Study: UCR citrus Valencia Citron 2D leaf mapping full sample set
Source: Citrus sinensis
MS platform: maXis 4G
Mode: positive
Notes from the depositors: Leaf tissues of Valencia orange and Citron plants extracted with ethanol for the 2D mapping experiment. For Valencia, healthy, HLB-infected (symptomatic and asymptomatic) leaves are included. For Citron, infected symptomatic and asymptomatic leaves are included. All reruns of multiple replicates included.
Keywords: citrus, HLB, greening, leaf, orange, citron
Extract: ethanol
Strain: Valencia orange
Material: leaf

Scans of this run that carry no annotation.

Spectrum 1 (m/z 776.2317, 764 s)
Dominant (>60%): m/z 299.061,355.068,371.099
Major (25-60%): m/z 223.064,225.042,266.999,285.009,300.062,356.071,359.028,372.101,445.119
Minor (5-25%): m/z 149.044,167.054,207.029,281.050,283.029,286.009,287.006,297.081,301.060,341.017,357.068,360.027,373.095,429.087,446.123,503.104

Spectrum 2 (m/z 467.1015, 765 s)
Dominant (>60%): m/z 467.101
Trace (<5%): m/z 91.057,198.176,222.085,223.063,224.081,226.067,287.221,370.911,401.791,431.125,433.120,447.120,448.116,463.401,464.931

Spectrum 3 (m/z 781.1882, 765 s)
Dominant (>60%): m/z 781.188
Minor (5-25%): m/z 299.063,371.100,372.103,373.099
Trace (<5%): m/z 167.055,223.064,225.044,225.061,285.010,287.007,297.088,300.062,301.061,355.067,356.070,357.067,359.027,360.030,361.034,374.093,429.089,430.094,431.085,445.118,446.119,447.122,504.115

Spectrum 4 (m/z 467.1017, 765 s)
Dominant (>60%): m/z 467.103
Trace (<5%): m/z 217.121,223.051,225.039,227.036,281.056,300.076,302.047,331.316,355.859,357.076,359.031,360.037,361.032,448.126,462.690,464.112,465.413

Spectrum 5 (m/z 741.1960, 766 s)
Dominant (>60%): m/z 299.061
Major (25-60%): m/z 149.042,167.055,239.093,300.061,359.027,429.087,503.105
Minor (5-25%): m/z 147.065,225.041,227.040,266.996,281.049,283.030,285.010,301.058,341.023,344.975,355.068,356.067,360.033,361.026,415.034,416.034,430.080,431.090,504.112,505.101

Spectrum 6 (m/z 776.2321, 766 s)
Dominant (>60%): m/z 371.101
Major (25-60%): m/z 223.065,225.038,285.012,297.084,299.064,355.070,359.023,372.103,373.104,429.091,445.118
Minor (5-25%): m/z 167.057,226.045,266.997,281.053,286.008,298.084,300.068,341.020,342.996,356.068,357.062,360.027,430.092,431.091,446.121,447.110

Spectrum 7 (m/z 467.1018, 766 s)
Dominant (>60%): m/z 467.102
Trace (<5%): m/z 137.093,150.049,151.017,173.996,195.067,201.053,215.999,228.048,274.912,295.891,300.057,317.205,341.055,343.004,344.992,355.073,360.048,377.226,445.121,447.088,447.125,448.117,454.143,464.391,465.160,465.208,465.365

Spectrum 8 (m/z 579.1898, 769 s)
Dominant (>60%): m/z 579.193
Minor (5-25%): m/z 299.058
Trace (<5%): m/z 80.947,125.094,147.050,149.048,215.989,226.047,259.040,284.799,297.266,299.005,351.852,363.977,374.931,384.954,411.022,419.384,429.039,458.970,492.962,514.651,538.149,564.050,576.304,577.179

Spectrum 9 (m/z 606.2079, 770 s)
Dominant (>60%): m/z 225.043,299.061,589.182,606.209
Major (25-60%): m/z 223.061,275.096,281.055,300.061,590.187,591.171
Minor (5-25%): m/z 149.043,207.030,217.110,224.042,226.043,227.043,267.000,283.030,285.006,297.092,301.058,344.974,355.072,371.103,400.987,419.993,503.098,574.155

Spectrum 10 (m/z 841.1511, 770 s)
Dominant (>60%): m/z 841.154
Minor (5-25%): m/z 168.060,207.032,210.986,284.972,286.011,335.014,412.284,512.916,519.399,536.970,563.113,568.398,579.101,788.092,821.666,839.222,839.341
Trace (<5%): m/z 149.040,235.080,241.100,299.073,337.901,401.985,545.103,613.465,837.071,837.741

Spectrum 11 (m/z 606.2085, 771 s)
Dominant (>60%): m/z 225.043
Major (25-60%): m/z 149.044,223.064,226.044,281.053,299.060,589.179,590.184,591.176
Minor (5-25%): m/z 167.053,209.014,227.036,228.024,269.000,285.006,291.135,298.084,300.062,344.984,355.065,359.030,415.045,416.046,429.100,504.119,574.155,603.407,606.202

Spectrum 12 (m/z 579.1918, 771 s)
Dominant (>60%): m/z 579.196
Minor (5-25%): m/z 80.947,90.961,91.057,181.007,191.900,215.989,231.970,282.275,300.904,329.062,332.981,355.977,360.025,385.881,396.982,419.981,437.203,438.968,475.007,475.989,519.282,540.349

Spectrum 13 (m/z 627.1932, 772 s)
Dominant (>60%): m/z 627.194
Minor (5-25%): m/z 225.040,226.044,227.036
Trace (<5%): m/z 207.034,208.037,209.016,224.061,228.027,235.124,291.121,292.129,293.123,297.090,299.059,301.050,357.071,361.024,371.098,372.097,373.102,374.101,446.116,447.110,624.156,624.240,625.163,625.230

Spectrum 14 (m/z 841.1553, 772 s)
Dominant (>60%): m/z 841.156
Minor (5-25%): m/z 225.040,355.075,581.098
Trace (<5%): m/z 82.946,91.058,107.972,153.042,167.054,183.042,190.900,227.040,239.092,299.062,344.976,358.070,374.086,420.990,471.271,475.019,563.084,564.070,655.117,776.427,806.160,837.400,839.508,839.590

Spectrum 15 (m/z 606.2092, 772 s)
Dominant (>60%): m/z 225.042
Major (25-60%): m/z 226.043,299.061
Minor (5-25%): m/z 91.057,167.054,169.033,190.998,207.032,208.028,209.013,223.064,227.021,227.038,235.118,267.002,268.979,281.053,285.008,291.124,355.068,357.069,359.023,360.028,371.098,372.099,373.076,429.084,530.181

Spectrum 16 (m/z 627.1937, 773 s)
Dominant (>60%): m/z 627.194
Minor (5-25%): m/z 225.042,625.236
Trace (<5%): m/z 207.034,209.030,224.061,226.047,227.039,228.040,235.115,285.009,286.021,291.123,292.122,293.125,299.063,301.060,356.064,357.066,358.071,371.099,372.098,373.102,374.096,375.091,447.118,624.232,625.129

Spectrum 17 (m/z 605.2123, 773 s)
Dominant (>60%): m/z 225.042,371.098
Major (25-60%): m/z 226.042,285.008,291.125,299.061,355.065,359.025
Minor (5-25%): m/z 91.056,169.038,184.890,207.035,209.015,217.107,224.065,266.997,286.014,300.064,356.072,357.065,371.131,372.099,373.102,374.087,429.089,431.084,589.185,603.388

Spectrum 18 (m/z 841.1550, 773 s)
Dominant (>60%): m/z 841.154
Minor (5-25%): m/z 302.063,356.072,357.054,579.108
Trace (<5%): m/z 152.953,225.047,227.042,281.055,286.911,287.006,299.076,337.902,359.021,371.105,419.982,420.974,432.025,433.069,447.116,476.012,476.188,563.103,565.065,581.091,811.734,824.861,838.075

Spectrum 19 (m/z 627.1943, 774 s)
Dominant (>60%): m/z 627.193
Minor (5-25%): m/z 225.041,624.232,625.236
Trace (<5%): m/z 178.124,190.902,223.063,226.042,227.036,285.019,291.124,292.127,293.128,301.060,302.056,355.071,356.076,357.070,371.098,372.106,373.100,374.093,375.093,431.091,447.115,505.100,624.161,624.924

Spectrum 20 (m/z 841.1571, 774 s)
Dominant (>60%): m/z 841.155
Minor (5-25%): m/z 299.079,336.809,355.068,418.989,507.419,509.427,563.078,564.076,566.082,580.017,693.434,839.174
Trace (<5%): m/z 167.050,209.011,221.021,299.061,342.014,343.038,346.971,356.076,371.083,404.015,416.843,429.087,546.636,838.325,839.467

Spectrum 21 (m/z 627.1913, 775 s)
Dominant (>60%): m/z 627.191
Minor (5-25%): m/z 225.044,226.044,299.065,505.102,506.112
Trace (<5%): m/z 147.065,193.133,222.081,227.040,228.029,285.013,291.126,293.127,301.056,355.071,356.069,371.097,372.091,373.100,374.089,554.882,590.079,622.246,624.158,624.230,625.085,625.229

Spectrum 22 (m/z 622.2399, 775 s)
Dominant (>60%): m/z 225.041,299.064
Major (25-60%): m/z 167.053,223.063,281.051,300.063,301.057,344.976,355.068,356.068,359.029,371.099,372.102,503.107,504.110
Minor (5-25%): m/z 149.045,207.013,207.034,209.012,226.047,265.019,285.011,287.017,357.067,415.041,445.119,505.113,506.113

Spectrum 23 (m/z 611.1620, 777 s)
Dominant (>60%): m/z 609.203
Minor (5-25%): m/z 116.988,172.012,210.915,225.058,243.052,268.996,271.963,281.037,301.069,318.214,355.066,356.935,373.091,403.759,422.746,432.092,469.066,469.110,483.679,506.128,537.309,589.524,608.155,608.194,608.767,609.039,609.153

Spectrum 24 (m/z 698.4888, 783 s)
Dominant (>60%): m/z 698.481
Minor (5-25%): m/z 149.044,150.047,168.043,175.126,223.012,237.976,239.089,249.990,295.104,298.091,301.222,311.071,355.072,362.802,364.879,399.021,400.729,530.739,531.426,551.071,567.101,619.216,680.139,695.228,695.260,695.978,696.165

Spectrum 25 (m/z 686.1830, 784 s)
Dominant (>60%): m/z 223.064,225.043,299.060,355.069,371.100,686.184
Major (25-60%): m/z 285.010,297.083,372.101,373.096,429.091,683.222
Minor (5-25%): m/z 207.031,224.063,226.042,227.039,266.997,268.978,281.051,283.033,286.011,300.066,301.058,356.069,357.064,359.028,430.088,684.226

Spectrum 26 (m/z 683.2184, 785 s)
Dominant (>60%): m/z 223.064,225.043,299.060,355.071,371.103
Major (25-60%): m/z 297.082,359.029,429.083
Minor (5-25%): m/z 149.043,167.053,207.030,209.009,224.064,226.044,227.027,265.022,267.001,281.052,283.032,285.011,286.010,300.062,356.071,357.069,360.026,372.100,373.069,683.218

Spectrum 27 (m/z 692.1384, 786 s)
Dominant (>60%): m/z 692.137
Minor (5-25%): m/z 223.065,224.064,225.049,227.040,285.006,299.061,301.054,357.068,373.102,689.187
Trace (<5%): m/z 226.040,266.996,268.998,281.059,283.031,286.009,300.061,302.056,303.051,355.071,356.070,358.062,359.066,371.106,372.097,374.097,690.185

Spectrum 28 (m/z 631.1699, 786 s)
Dominant (>60%): m/z 631.170
Minor (5-25%): m/z 223.061,225.039,227.036,285.006,299.063,301.060,357.064,371.103,372.101,373.100
Trace (<5%): m/z 209.021,224.069,226.037,266.998,268.007,282.045,283.044,284.035,286.002,287.006,300.076,355.066,356.072,374.104,446.124,447.109,628.174

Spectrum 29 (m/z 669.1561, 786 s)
Dominant (>60%): m/z 225.044,299.058,355.068,371.101
Major (25-60%): m/z 223.064,285.010,300.060,356.070,357.065
Minor (5-25%): m/z 91.056,149.044,167.054,207.031,224.061,263.099,267.004,269.978,281.051,282.054,283.031,286.025,297.084,298.081,359.023,372.104,373.107,429.083,430.085

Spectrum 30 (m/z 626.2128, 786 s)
Dominant (>60%): m/z 223.062,225.042,285.008,299.060,355.069,371.102
Major (25-60%): m/z 297.084,356.069,359.029,372.100,445.117
Minor (5-25%): m/z 224.064,226.039,227.020,227.039,265.023,266.999,269.001,281.051,283.029,287.006,300.066,301.059,357.069,360.028,361.025,373.100,446.120

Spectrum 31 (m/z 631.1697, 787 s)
Dominant (>60%): m/z 631.171
Minor (5-25%): m/z 207.032,223.061,224.063,225.041,226.044,227.043,287.008,299.062,301.061,355.069,357.066,372.099,373.099,447.118
Trace (<5%): m/z 227.019,267.002,281.048,283.034,285.011,286.009,297.081,300.065,302.064,356.065,361.029,371.099,374.097

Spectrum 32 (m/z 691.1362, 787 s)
Dominant (>60%): m/z 691.136
Minor (5-25%): m/z 223.064,225.044,285.014,299.064,300.059,301.055,355.067,356.067,357.071,371.100,372.108,373.095
Trace (<5%): m/z 167.054,226.040,227.044,269.996,282.056,286.007,287.010,302.051,359.070,361.021,430.086,431.079,632.157,688.179,689.186

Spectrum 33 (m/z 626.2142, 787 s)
Dominant (>60%): m/z 223.063,225.042,299.062,355.069,371.099
Major (25-60%): m/z 267.000,285.007,297.080,372.099,373.100
Minor (5-25%): m/z 167.054,207.031,224.063,226.043,227.021,227.039,268.977,281.051,283.029,286.008,300.064,301.055,356.069,357.066,359.025,429.084,445.121,446.117

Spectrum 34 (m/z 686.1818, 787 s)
Dominant (>60%): m/z 225.041,285.010,299.061,355.069,371.104
Major (25-60%): m/z 223.062,281.052,283.028,297.085
Minor (5-25%): m/z 149.041,209.016,226.042,227.020,267.003,268.975,287.004,300.060,301.063,341.017,342.993,356.067,357.061,359.020,372.100,373.093,429.092,430.091,686.179

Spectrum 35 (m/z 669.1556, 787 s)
Dominant (>60%): m/z 225.042,299.062,355.069,371.099
Major (25-60%): m/z 285.010,356.067,357.068,373.094
Minor (5-25%): m/z 167.054,210.015,223.062,226.048,227.043,250.980,266.990,268.978,281.050,283.028,286.009,287.007,297.079,298.077,300.058,301.068,339.032,359.034,372.098,429.087

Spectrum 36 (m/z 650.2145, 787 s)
Dominant (>60%): m/z 225.041,239.092,299.062,369.125,650.215
Major (25-60%): m/z 167.053,240.095,283.031,295.101,300.061,370.135
Minor (5-25%): m/z 147.065,149.033,190.071,199.959,207.087,208.033,210.013,221.084,223.083,226.042,266.995,301.058,316.129,359.038,371.132,647.155,648.158

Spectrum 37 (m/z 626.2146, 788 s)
Dominant (>60%): m/z 223.065,225.042,299.061,371.103
Major (25-60%): m/z 285.009,300.064,355.074,356.073,359.031,372.102
Minor (5-25%): m/z 167.055,191.000,207.027,209.011,226.042,227.021,267.000,268.977,281.050,283.029,286.006,287.008,297.078,301.057,373.096,429.088,445.115,446.119

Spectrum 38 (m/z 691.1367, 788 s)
Dominant (>60%): m/z 691.137
Minor (5-25%): m/z 223.063,225.041,285.013,287.007,299.060,301.060,355.068,356.072,357.065,371.101,372.099,373.098
Trace (<5%): m/z 224.070,226.042,227.039,228.039,267.001,268.983,281.049,282.055,283.031,286.005,298.082,300.060,343.017,358.069,359.024

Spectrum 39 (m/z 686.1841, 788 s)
Dominant (>60%): m/z 223.064,225.041,299.062,355.069,371.102
Major (25-60%): m/z 285.010,297.081,356.069,372.100,373.093
Minor (5-25%): m/z 207.032,209.009,226.043,227.023,267.001,268.984,269.001,281.048,283.030,286.016,287.007,298.083,300.065,301.063,357.065,359.030,429.091,686.180

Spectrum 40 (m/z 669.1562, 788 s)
Dominant (>60%): m/z 225.042,299.059,355.071
Major (25-60%): m/z 223.062,285.009,371.101
Minor (5-25%): m/z 91.059,167.055,207.036,226.044,227.038,266.998,268.984,281.054,282.050,283.040,286.008,287.006,297.081,300.064,301.060,303.022,356.069,357.065,359.025,372.100,373.089,429.088

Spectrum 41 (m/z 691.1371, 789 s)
Dominant (>60%): m/z 691.138
Minor (5-25%): m/z 223.064,225.042,297.083,299.064,355.070,356.069,357.066,371.100,372.102,373.095
Trace (<5%): m/z 224.063,226.042,227.039,266.998,281.051,283.036,285.013,286.011,287.009,298.081,300.061,301.057,374.098,375.081,431.088,688.182,689.180

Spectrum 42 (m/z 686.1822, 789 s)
Dominant (>60%): m/z 223.064,225.042,299.062,355.070,371.099
Major (25-60%): m/z 285.009,297.084,356.068
Minor (5-25%): m/z 207.031,224.064,226.042,227.020,227.042,266.998,267.999,281.050,282.048,283.027,286.014,298.080,300.061,301.060,357.067,359.027,372.103,373.097,429.088,686.182

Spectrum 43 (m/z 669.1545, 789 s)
Dominant (>60%): m/z 299.059,355.069
Major (25-60%): m/z 223.064,225.040,285.007,356.071,371.098
Minor (5-25%): m/z 167.050,190.999,207.036,226.039,265.018,266.998,268.000,268.986,281.052,283.031,286.007,287.007,297.086,300.063,301.053,357.061,358.071,359.021,372.103,373.104,429.095

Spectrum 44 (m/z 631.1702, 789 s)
Dominant (>60%): m/z 631.179
Major (25-60%): m/z 225.043
Minor (5-25%): m/z 91.057,131.001,133.972,149.042,186.135,207.029,224.071,226.047,232.026,285.012,285.039,299.066,301.081,337.277,356.065,357.064,371.098,373.098,375.099,400.737,431.061,447.106,470.923,585.522,628.195,629.538

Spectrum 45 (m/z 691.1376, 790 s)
Dominant (>60%): m/z 691.139
Minor (5-25%): m/z 223.064,225.060,297.079,299.059,355.067,356.072,357.070,371.103,372.104,373.097
Trace (<5%): m/z 209.012,224.063,226.045,227.038,282.050,283.044,285.008,287.003,298.083,300.066,301.057,374.096,375.074,430.086,431.089,688.172,689.180

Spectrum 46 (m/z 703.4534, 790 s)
Dominant (>60%): m/z 701.175,703.463
Minor (5-25%): m/z 136.051,157.017,224.061,225.041,299.055,300.072,312.144,346.952,357.069,363.036,366.798,372.162,383.204,387.076,417.681,534.486,554.936,617.117,618.142,619.132,620.126,662.918,685.187,699.913,701.039,701.306

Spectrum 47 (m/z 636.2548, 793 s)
Dominant (>60%): m/z 299.063,505.109
Major (25-60%): m/z 167.059,223.065,300.058,355.069,503.102,504.111
Minor (5-25%): m/z 76.027,149.040,207.038,224.062,225.060,239.099,281.047,282.052,283.027,283.282,301.053,303.028,326.969,361.016,362.038,371.098,373.101,415.039,633.171,633.417

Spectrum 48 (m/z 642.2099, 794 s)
Dominant (>60%): m/z 642.218
Major (25-60%): m/z 167.049,203.054,348.974
Minor (5-25%): m/z 184.958,193.019,196.191,210.034,244.064,266.091,297.084,302.053,302.079,306.817,311.126,323.185,326.965,357.059,361.028,418.024,465.321,473.325,479.281,503.086,505.131,638.183,639.280,640.225

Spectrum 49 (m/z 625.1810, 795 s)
Dominant (>60%): m/z 625.178
Major (25-60%): m/z 225.040
Minor (5-25%): m/z 122.930,147.048,167.054,205.156,209.913,223.048,226.036,245.935,266.989,284.812,290.114,297.073,299.062,300.058,355.066,371.101,372.100,415.042,448.121,459.201,485.742,508.385,543.097,589.045,622.036,623.223

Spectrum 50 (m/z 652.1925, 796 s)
Dominant (>60%): m/z 652.186
Major (25-60%): m/z 225.043,299.066
Minor (5-25%): m/z 87.976,91.057,149.044,207.040,209.019,240.096,247.063,258.833,283.033,284.097,285.008,286.024,300.068,355.067,356.066,357.055,358.077,364.926,371.113,377.893,481.418,507.094,514.711,523.122,649.354

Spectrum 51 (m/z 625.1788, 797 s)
Dominant (>60%): m/z 625.176
Minor (5-25%): m/z 123.040,151.000,190.903,203.027,224.059,224.967,225.044,227.033,279.973,281.134,282.042,285.012,285.806,286.014,299.098,300.055,321.288,344.988,371.109,371.253,373.111,412.802,418.036,429.077,607.498,622.028,623.250
